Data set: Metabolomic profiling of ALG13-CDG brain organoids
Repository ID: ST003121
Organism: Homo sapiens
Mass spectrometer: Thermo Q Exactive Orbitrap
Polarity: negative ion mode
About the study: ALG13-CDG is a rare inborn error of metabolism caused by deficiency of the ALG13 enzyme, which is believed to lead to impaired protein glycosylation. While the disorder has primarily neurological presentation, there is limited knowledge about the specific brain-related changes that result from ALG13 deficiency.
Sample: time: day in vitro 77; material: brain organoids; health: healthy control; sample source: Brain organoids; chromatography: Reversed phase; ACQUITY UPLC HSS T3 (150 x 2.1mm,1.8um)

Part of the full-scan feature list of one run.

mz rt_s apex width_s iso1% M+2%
116.929 1163 2.7e7 8 - -
141.017 1165 5.1e7 7 - -
116.929 1166 2.6e7 3 - -
130.944 1167 2.0e7 8 - -
141.017 1171 4.7e7 5 - -
130.944 1174 2.0e7 16 - -
87.045 1174 1.9e7 6 - -
115.921 1176 4.4e7 6 - -
116.929 1177 2.6e7 7 - -
87.045 1181 1.9e7 6 - -
115.921 1182 4.4e7 5 - -
141.017 1182 4.4e7 7 - -
116.929 1182 2.6e7 7 - -
115.921 1183 3.9e7 2 - -
115.921 1187 4.2e7 5 - -
130.944 1188 1.9e7 12 - -
141.017 1193 3.9e7 11 - -
87.045 1193 2.0e7 12 - -
141.092 1193 1.8e7 8 - -
141.017 1196 3.7e7 3 - -
87.045 1196 1.9e7 3 - -
141.092 1198 2.1e7 5 - -
115.921 1201 3.4e7 2 - -
115.921 1203 4.6e7 3 - -
116.929 1203 2.5e7 9 - -
115.921 1204 3.2e7 2 - -
87.045 1205 2.1e7 9 - -
130.944 1205 1.9e7 9 - -
115.921 1207 3.5e7 2 - -
141.017 1210 3.5e7 3 - -
141.017 1215 3.8e7 3 - -
115.921 1215 4.0e7 9 - -
130.944 1215 1.9e7 8 - -
141.017 1220 3.6e7 4 - -
87.045 1220 2.0e7 3 - -
116.929 1221 1.9e7 5 - -
130.944 1222 1.8e7 11 - -
115.921 1223 3.8e7 2 - -
141.017 1224 3.4e7 3 - -
141.017 1229 3.5e7 22 - -
116.929 1230 1.8e7 3 - -
130.944 1231 1.9e7 31 - -
115.921 1231 4.0e7 24 - -
141.092 1233 2.5e7 28 - -
116.929 1239 1.7e7 3 - -
87.045 1240 2.0e7 2 - -
159.103 1240 2.6e7 5 - -
87.045 1242 2.0e7 3 - -
159.103 1243 4.9e7 3 - -
159.103 1247 1.0e8 3 - -
115.921 1247 3.1e7 2 - -
160.106 1251 1.7e7 3 - -
159.103 1252 1.9e8 5 0 -
159.103 1254 2.1e8 5 0 1
141.017 1254 2.5e7 6 - -
160.106 1254 1.9e7 11 3 1
87.045 1254 2.5e7 13 - -
141.017 1256 2.0e7 5 - -
115.921 1257 2.2e7 4 - -
87.045 1259 2.4e7 5 - -
159.103 1260 1.3e8 4 - -
115.921 1262 2.2e7 3 - -
87.045 1264 2.3e7 5 - -
159.103 1264 9.8e7 6 - -
115.921 1266 2.1e7 4 - -
87.045 1267 2.2e7 4 - -
87.045 1269 2.2e7 5 - -
115.921 1272 1.9e7 4 - -
87.045 1273 2.0e7 2 - -
115.921 1289 2.0e7 2 - -
115.921 1300 2.4e7 2 - -
159.103 1300 2.0e7 5 - -
87.045 1300 2.0e7 3 - -
159.103 1303 2.6e7 17 - -
210.150 1303 1.7e7 21 12 -
115.921 1311 3.0e7 3 - -
212.075 1311 1.7e7 63 - -
87.045 1313 2.2e7 17 - -
141.017 1313 2.4e7 57 - -
212.129 1316 5.8e7 14 12 1
156.103 1316 1.7e7 7 - -
87.045 1317 2.1e7 2 - -
115.921 1318 3.1e7 10 - -
156.103 1318 2.2e7 2 - -
288.181 1321 3.4e7 19 16 1
156.103 1321 2.4e7 4 8 1
130.944 1322 1.6e7 19 - -
141.017 1325 2.5e7 8 - -
87.045 1326 2.1e7 2 - -
115.921 1328 2.5e7 4 - -
141.017 1328 2.3e7 5 - -
159.103 1332 2.4e7 38 - -
87.045 1332 2.2e7 10 - -
115.921 1333 2.5e7 2 - -
87.045 1333 2.0e7 3 - -
212.075 1335 1.6e7 26 - -
87.045 1340 2.1e7 6 - -
300.254 1342 6.6e7 18 19 1
115.921 1345 2.8e7 3 - -
115.921 1350 2.8e7 2 - -
141.017 1352 2.4e7 6 - -
141.017 1355 2.5e7 7 - -
159.103 1361 1.9e7 3 - -
141.017 1362 2.5e7 4 - -
209.166 1364 1.6e7 19 13 -
141.017 1366 2.5e7 23 - -
87.045 1372 2.3e7 38 - -
141.092 1374 1.8e7 4 - -
141.092 1377 1.8e7 17 - -
196.134 1381 3.0e7 17 12 1
228.124 1381 2.2e7 13 12 -
212.129 1384 1.6e8 13 12 1
141.017 1391 2.1e7 6 - -
128.108 1394 2.5e7 3 - -
87.045 1394 2.2e7 6 - -
115.921 1395 3.4e7 9 - -
254.140 1396 2.2e7 14 14 1
226.145 1396 5.6e8 11 13 1
87.045 1396 2.1e7 10 - -
130.944 1396 1.7e7 17 1 -
128.108 1397 3.1e7 10 8 -
453.297 1397 2.1e7 9 25 3
115.921 1402 3.1e7 10 - -
141.017 1405 2.2e7 5 - -
141.017 1407 2.3e7 2 - -
115.921 1411 2.5e7 5 - -
87.045 1412 2.1e7 14 - -
211.134 1415 3.1e7 17 13 1
115.921 1417 3.2e7 13 - -
115.921 1418 3.0e7 2 - -
141.017 1419 2.2e7 2 - -
141.017 1421 2.3e7 2 - -
141.017 1424 2.3e7 3 - -
156.103 1424 1.7e7 6 - -
266.176 1424 1.9e7 14 15 -
87.045 1425 2.1e7 5 - -
141.017 1426 2.6e7 10 - -
87.045 1426 2.0e7 3 - -
288.181 1426 2.2e7 15 15 1
156.103 1426 2.0e7 13 9 -
87.045 1430 2.1e7 6 - -
141.017 1434 2.6e7 5 - -
300.254 1434 3.5e7 16 17 1
87.045 1442 2.1e7 11 - -
242.140 1443 1.8e8 13 13 1
87.045 1447 2.1e7 6 - -
284.259 1448 4.8e7 11 19 1
130.944 1448 1.6e7 3 - -
115.921 1449 2.8e7 4 - -
87.045 1449 1.8e7 2 - -
141.092 1450 2.4e7 10 8 -
130.944 1452 1.6e7 4 - -
269.088 1452 1.6e7 52 9 -
130.944 1455 1.7e7 3 - -
210.150 1455 2.9e7 5 - -
73.029 1455 2.8e7 2 - -
226.145 1456 7.8e8 3 - -
115.921 1457 3.6e7 14 - -
308.147 1457 1.6e7 33 15 1
73.030 1458 8.0e7 2 3 -
226.145 1460 1.4e9 14 14 1
453.297 1460 3.0e8 12 27 4
170.119 1460 6.3e7 15 9 -
475.279 1460 4.6e7 14 24 4
73.029 1460 2.5e7 5 - -
73.030 1460 1.1e8 5 4 -
73.030 1465 9.8e7 3 - -
437.302 1465 5.0e7 11 26 3
73.030 1467 9.5e7 5 - -
115.921 1468 3.6e7 5 - -
73.030 1471 6.9e7 7 - -
210.150 1472 5.3e8 17 13 1
87.045 1473 1.9e7 2 - -
284.259 1474 1.9e7 17 - -
130.944 1477 1.9e7 11 - -
156.103 1479 3.2e7 3 - -
141.017 1479 2.0e7 13 - -
141.017 1482 2.2e7 10 - -
212.075 1482 2.1e7 138 - -
156.103 1485 6.1e7 2 - -
212.075 1486 2.1e7 6 - -
226.145 1487 2.7e8 15 - -
115.921 1487 4.0e7 8 - -
87.045 1487 2.2e7 17 - -
156.103 1487 7.1e7 4 - -
130.944 1487 2.0e7 6 - -
87.045 1491 2.0e7 8 - -
156.103 1491 7.9e7 10 9 -
115.921 1491 4.1e7 9 - -
311.197 1491 2.0e7 12 16 -
130.944 1491 1.9e7 9 - -
298.202 1495 3.1e7 13 16 1
141.017 1495 2.1e7 6 - -
141.017 1497 2.2e7 7 - -
115.921 1499 3.4e7 3 - -
141.092 1501 1.7e7 5 - -
115.921 1502 4.0e7 15 - -
115.921 1503 3.5e7 3 - -
87.045 1503 2.1e7 13 - -
130.944 1504 1.9e7 7 - -
